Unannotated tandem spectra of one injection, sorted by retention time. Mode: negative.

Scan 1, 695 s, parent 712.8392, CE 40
'119.0824' '50' / '167.9226' '56' / '174.9562' '72' / '175.0282' '60' / '195.8695' '55' / '256.8408' '52' / '261.1778' '62' / '300.9818' '100' / '653.7242' '62'

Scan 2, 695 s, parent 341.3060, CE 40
'57.0300' '2' / '82.0755' '2' / '89.0242' '4' / '216.8022' '2' / '216.9918' '4' / '252.9930' '4' / '285.7507' '2' / '293.2899' '3' / '295.3010' '48' / '300.9960' '19' / '320.9997' '4' / '341.3063' '100'

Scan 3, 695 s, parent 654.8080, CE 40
'67.9724' '26' / '75.9739' '24' / '78.9540' '24' / '300.9679' '61' / '301.0092' '100' / '359.0355' '30'

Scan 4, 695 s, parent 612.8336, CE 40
'60.0415' '23' / '63.0373' '29' / '214.7644' '100' / '301.0010' '81' / '589.8653' '24'

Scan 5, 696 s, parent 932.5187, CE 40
'105.9825' '15' / '301.0027' '100' / '709.7794' '28' / '709.9122' '32'

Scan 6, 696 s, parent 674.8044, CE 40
'62.4330' '12' / '213.8927' '40' / '213.9185' '100' / '300.9827' '38'

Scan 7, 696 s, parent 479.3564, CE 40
'117.8410' '6' / '174.9565' '7' / '253.2578' '8' / '274.9098' '5' / '285.6838' '5' / '300.9768' '38' / '301.0186' '9' / '306.9889' '5' / '337.1859' '10' / '351.2048' '9' / '363.8130' '6' / '410.8769' '8' / '432.8993' '11' / '479.3588' '100'

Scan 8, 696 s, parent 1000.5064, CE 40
'78.9586' '16' / '174.9581' '4' / '248.0886' '4' / '279.2331' '100' / '301.0063' '18' / '322.3008' '4' / '531.9008' '4' / '698.5209' '4' / '710.2197' '7' / '710.3409' '5'

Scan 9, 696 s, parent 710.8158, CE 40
'224.8010' '56' / '224.8273' '84' / '239.7243' '67' / '279.2358' '71' / '280.2396' '92' / '301.0019' '100' / '522.6983' '69' / '561.6827' '52' / '581.5751' '64' / '657.0858' '55'

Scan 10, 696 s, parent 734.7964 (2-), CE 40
'113.5100' '15' / '150.8250' '17' / '158.4928' '24' / '165.6896' '16' / '173.5464' '17' / '178.3335' '16' / '218.4979' '100' / '228.8456' '21' / '300.9865' '35' / '973.2177' '22' / '1426.0232' '20'

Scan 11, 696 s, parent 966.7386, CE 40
'187.2397' '8' / '214.1230' '100' / '268.9584' '7' / '301.0000' '27'

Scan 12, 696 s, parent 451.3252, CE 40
'146.9605' '35' / '150.9543' '5' / '174.9556' '40' / '178.9501' '8' / '191.9464' '3' / '246.9395' '4' / '300.9810' '17' / '304.9143' '33' / '323.1729' '12' / '337.1902' '13' / '451.3251' '100'

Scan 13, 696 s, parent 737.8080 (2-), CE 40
'152.9950' '28' / '174.6407' '2' / '231.6754' '3' / '277.2181' '20' / '278.2207' '16' / '279.2331' '100' / '279.2684' '3' / '280.2359' '32' / '301.0015' '13' / '436.3260' '2' / '442.6814' '2' / '711.0717' '5' / '777.4104' '3' / '922.7192' '2'

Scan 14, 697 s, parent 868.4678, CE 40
'101.9093' '24' / '140.8775' '26' / '230.2048' '23' / '300.9875' '100' / '605.6946' '25'

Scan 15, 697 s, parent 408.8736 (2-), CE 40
'62.5436' '8' / '120.9609' '25' / '146.9605' '16' / '148.9563' '49' / '164.9284' '10' / '174.9553' '21' / '222.9245' '15' / '250.9198' '26' / '278.9150' '100' / '282.8891' '9' / '300.9828' '21' / '324.9005' '6' / '365.3461' '6' / '408.8745' '7'

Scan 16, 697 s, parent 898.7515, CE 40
'158.9083' '16' / '300.9995' '100' / '402.6837' '17' / '538.9330' '25' / '552.7803' '20' / '620.3556' '20'

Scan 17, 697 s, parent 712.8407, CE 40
'127.8435' '51' / '143.8876' '56' / '143.9018' '54' / '173.9324' '52' / '301.0062' '100'

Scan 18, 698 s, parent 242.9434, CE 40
'118.9653' '14' / '146.9603' '72' / '160.9764' '2' / '174.9555' '100'

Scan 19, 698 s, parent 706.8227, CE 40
'142.9040' '16' / '146.9615' '36' / '167.1751' '14' / '174.9577' '59' / '194.2266' '19' / '201.8674' '18' / '211.2243' '16' / '300.9798' '100' / '304.9169' '31' / '434.8762' '22' / '499.4761' '20'

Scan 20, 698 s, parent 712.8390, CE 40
'88.0582' '13' / '161.0910' '14' / '298.3049' '14' / '300.9998' '100' / '534.6919' '14' / '711.2898' '36'

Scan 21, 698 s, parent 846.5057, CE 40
'115.9203' '80' / '202.0162' '42' / '300.9691' '100' / '301.0188' '97' / '320.2607' '43' / '325.1574' '47' / '611.2430' '46'

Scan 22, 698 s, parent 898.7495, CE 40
'64.8981' '20' / '65.0209' '18' / '88.8823' '18' / '300.9791' '100' / '661.8256' '20' / '710.5077' '38'

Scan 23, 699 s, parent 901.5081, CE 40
'80.0705' '24' / '85.9373' '25' / '279.2397' '22' / '300.9657' '37' / '301.0073' '100' / '709.7696' '43' / '748.5922' '24'

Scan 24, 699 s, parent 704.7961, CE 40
'123.0859' '29' / '300.9716' '100' / '301.0129' '60' / '595.5386' '37'

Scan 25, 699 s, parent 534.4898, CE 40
'86.0598' '4' / '146.9612' '3' / '174.9556' '6' / '225.2222' '15' / '280.2656' '10' / '300.9690' '5' / '301.0124' '6' / '312.2916' '6' / '534.4891' '100'

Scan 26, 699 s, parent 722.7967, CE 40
'125.9307' '18' / '127.1247' '14' / '144.8823' '15' / '158.8990' '17' / '182.1165' '15' / '300.9841' '100' / '464.2440' '17' / '491.0242' '15' / '566.8228' '17' / '711.2609' '20'

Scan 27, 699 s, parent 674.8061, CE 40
'50.9009' '24' / '115.9582' '19' / '300.9703' '93' / '301.0132' '100' / '391.2434' '22'

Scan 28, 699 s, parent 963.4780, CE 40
'97.1087' '19' / '106.0892' '22' / '300.9389' '18' / '300.9957' '100' / '811.7150' '25' / '855.8736' '21' / '899.3115' '23' / '908.1385' '20'

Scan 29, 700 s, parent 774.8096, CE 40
'115.0609' '7' / '214.2155' '16' / '214.2408' '100' / '276.2138' '9' / '300.9644' '15' / '301.0032' '27' / '435.6748' '8'

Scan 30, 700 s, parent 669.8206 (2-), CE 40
'116.3951' '16' / '146.9605' '16' / '300.9901' '100' / '476.1970' '15' / '557.1741' '16' / '619.9553' '18' / '710.5894' '31' / '1031.5087' '16'

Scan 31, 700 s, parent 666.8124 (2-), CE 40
'111.1714' '18' / '128.9608' '18' / '174.9538' '21' / '185.8300' '21' / '223.2061' '22' / '233.4141' '18' / '300.9693' '81' / '301.0122' '86' / '323.3324' '100' / '369.3377' '68' / '551.0550' '19' / '710.3137' '32'

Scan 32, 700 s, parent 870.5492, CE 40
'74.9742' '28' / '113.0141' '26' / '284.7736' '30' / '300.9547' '37' / '301.0055' '100' / '555.9728' '40' / '775.2299' '30'

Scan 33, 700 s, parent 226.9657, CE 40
'70.9984' '6' / '86.9927' '8' / '102.9876' '12' / '110.9758' '5' / '114.9876' '15' / '130.9827' '83' / '140.9953' '2' / '142.9929' '4' / '158.9778' '100' / '163.0000' '4' / '178.9939' '4' / '187.0005' '2' / '206.9888' '3' / '207.0088' '2'

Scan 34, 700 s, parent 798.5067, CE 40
'59.0129' '45' / '71.0129' '27' / '89.0241' '39' / '94.0406' '26' / '118.9658' '38' / '180.1451' '31' / '300.9706' '100' / '301.0122' '61' / '476.8017' '33' / '568.6639' '35' / '710.5932' '59'

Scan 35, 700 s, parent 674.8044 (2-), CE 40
'129.5342' '15' / '178.4582' '13' / '223.9749' '16' / '248.8447' '13' / '278.9147' '28' / '301.0021' '100' / '319.2308' '15' / '353.3490' '13' / '354.4539' '16' / '538.8307' '36' / '710.0965' '15' / '710.2256' '37'

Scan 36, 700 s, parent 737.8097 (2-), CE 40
'111.2922' '3' / '152.9950' '27' / '196.8985' '3' / '277.2180' '23' / '278.2209' '14' / '279.2329' '100' / '280.2360' '42' / '300.9613' '6' / '301.0028' '22' / '384.2098' '4' / '462.9240' '4' / '589.8461' '4' / '711.0026' '7' / '1347.6868' '4'

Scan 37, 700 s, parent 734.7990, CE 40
'52.9076' '23' / '228.8417' '23' / '300.9760' '100' / '362.0269' '28' / '545.2377' '23' / '647.8015' '24' / '711.9761' '28'

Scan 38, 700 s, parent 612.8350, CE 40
'74.9602' '28' / '110.0783' '28' / '171.8242' '32' / '240.8405' '29' / '301.0000' '100' / '464.2975' '29'

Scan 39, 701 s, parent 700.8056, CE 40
'67.8797' '15' / '70.0656' '11' / '146.9621' '51' / '174.1484' '12' / '174.9550' '100' / '197.1790' '13' / '219.9716' '49' / '247.9805' '11' / '301.0024' '21' / '304.9180' '36' / '434.8745' '18' / '564.8381' '18'

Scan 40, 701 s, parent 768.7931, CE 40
'146.9614' '29' / '174.9574' '44' / '273.2997' '15' / '279.2365' '25' / '300.9795' '100' / '434.8771' '14' / '438.2755' '15' / '560.2690' '17' / '564.8340' '21' / '583.0767' '14' / '710.8924' '44'

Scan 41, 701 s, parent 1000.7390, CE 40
'78.9580' '13' / '84.0450' '2' / '152.9960' '5' / '184.2193' '2' / '217.2247' '5' / '217.2501' '13' / '279.2332' '100' / '300.9711' '3' / '301.0060' '4' / '1000.7394' '58'

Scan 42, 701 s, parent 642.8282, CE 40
'174.9563' '41' / '213.1593' '25' / '264.9907' '28' / '300.9915' '100' / '301.0513' '24' / '463.9857' '28'

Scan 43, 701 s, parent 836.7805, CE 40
'213.0396' '6' / '214.1286' '100' / '249.1519' '9' / '300.9760' '20' / '301.0182' '12' / '316.8762' '7'

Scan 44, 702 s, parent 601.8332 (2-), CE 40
'119.2101' '15' / '181.2007' '14' / '264.0584' '16' / '299.7846' '17' / '300.9807' '100' / '355.0539' '16' / '374.4525' '17' / '442.4513' '16' / '445.3993' '20' / '711.5569' '30'

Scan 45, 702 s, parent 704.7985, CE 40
'55.5926' '28' / '58.8247' '29' / '73.4418' '28' / '136.3262' '33' / '191.3621' '31' / '221.6288' '75' / '300.9811' '100' / '301.0361' '44' / '435.0369' '31'

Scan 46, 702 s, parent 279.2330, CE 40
'92.9667' '5' / '104.9597' '4' / '118.9650' '7' / '120.9611' '71' / '136.9315' '10' / '146.9604' '42' / '148.9564' '100' / '164.9268' '28' / '174.9554' '35' / '194.9292' '10' / '222.9249' '22' / '238.9958' '5' / '250.9200' '39' / '279.2330' '88'

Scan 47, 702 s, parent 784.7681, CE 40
'60.9970' '46' / '109.1330' '44' / '123.1142' '53' / '300.9902' '100'

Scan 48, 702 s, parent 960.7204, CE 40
'158.9150' '12' / '300.9856' '100' / '366.9055' '18' / '520.7990' '12' / '695.8516' '13' / '710.0999' '31' / '802.4087' '14'

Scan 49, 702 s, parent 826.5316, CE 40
'79.9802' '15' / '110.9746' '100' / '127.8430' '13' / '142.9047' '13' / '177.0611' '12' / '279.2373' '19' / '300.9732' '70' / '301.0157' '42' / '710.1754' '22' / '710.2962' '28'

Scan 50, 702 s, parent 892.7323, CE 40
'75.9065' '13' / '300.9819' '100' / '301.0228' '24' / '416.7246' '12' / '510.6543' '15' / '512.6731' '14' / '594.2457' '13' / '648.0630' '15' / '710.3594' '36' / '794.4302' '12'

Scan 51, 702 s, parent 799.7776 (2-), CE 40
'112.8635' '7' / '118.9653' '38' / '138.6501' '7' / '142.9641' '8' / '146.9602' '12' / '213.4740' '100' / '213.5000' '48' / '296.7397' '8' / '300.9792' '35' / '304.9192' '8' / '426.2135' '11' / '753.5001' '13'

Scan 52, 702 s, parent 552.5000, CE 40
'70.9681' '2' / '146.9616' '6' / '174.9580' '8' / '179.2188' '3' / '205.2461' '2' / '212.8885' '2' / '225.2218' '14' / '271.2332' '2' / '296.2641' '3' / '300.9942' '9' / '304.9177' '4' / '552.5001' '100'

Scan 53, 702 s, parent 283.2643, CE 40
'120.9616' '3' / '124.9551' '3' / '146.9605' '3' / '152.9502' '4' / '166.9241' '2' / '166.9946' '2' / '170.2093' '3' / '194.9879' '3' / '202.9945' '3' / '215.9082' '23' / '216.9910' '5' / '254.9141' '3' / '262.9969' '5' / '283.2644' '100'

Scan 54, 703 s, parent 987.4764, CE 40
'125.3801' '15' / '162.8883' '14' / '252.6842' '15' / '300.9969' '100' / '710.4448' '22'

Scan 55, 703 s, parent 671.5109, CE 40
'78.9584' '49' / '152.9961' '37' / '159.0392' '12' / '255.2309' '65' / '279.2354' '28' / '300.9857' '100' / '372.3813' '16' / '387.9554' '13' / '391.2294' '32' / '409.2375' '16'

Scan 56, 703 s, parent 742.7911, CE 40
'59.0127' '3' / '78.9578' '15' / '152.9965' '4' / '168.0434' '4' / '224.0734' '2' / '255.2330' '40' / '279.2011' '3' / '279.2331' '100' / '280.2412' '4' / '281.2502' '5' / '282.2544' '3' / '300.9989' '13' / '480.3166' '3' / '709.9903' '5'

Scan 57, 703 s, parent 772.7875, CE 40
'76.9179' '26' / '123.8648' '27' / '142.1041' '27' / '221.8896' '30' / '222.7677' '35' / '300.9368' '28' / '301.0010' '100' / '344.7769' '25' / '371.4500' '28' / '388.7621' '29' / '430.8103' '29' / '438.3849' '29' / '463.0563' '31'

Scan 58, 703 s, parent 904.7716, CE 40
'300.9681' '76' / '301.0104' '100' / '311.2914' '31' / '428.7740' '27' / '498.8160' '25' / '502.9647' '27' / '709.5298' '46'

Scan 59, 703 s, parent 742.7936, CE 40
'71.0130' '2' / '78.9579' '15' / '152.9963' '5' / '168.0430' '3' / '224.0709' '2' / '255.2331' '38' / '279.2007' '3' / '279.2331' '100' / '280.2401' '5' / '281.2493' '5' / '282.2533' '2' / '300.9943' '12' / '480.3143' '4' / '709.3702' '3'

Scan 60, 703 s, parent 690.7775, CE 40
'77.9470' '14' / '119.0378' '14' / '254.2357' '13' / '266.2953' '14' / '300.9769' '100' / '318.6738' '13' / '360.8265' '13' / '498.4553' '18'

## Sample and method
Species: Triticum aestivum
Mass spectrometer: Thermo Q Exactive HF-X Orbitrap
Strain: Zhengmai 7698
Extract: 80% methanol
Method: negative polarity, C18
Material: grain
This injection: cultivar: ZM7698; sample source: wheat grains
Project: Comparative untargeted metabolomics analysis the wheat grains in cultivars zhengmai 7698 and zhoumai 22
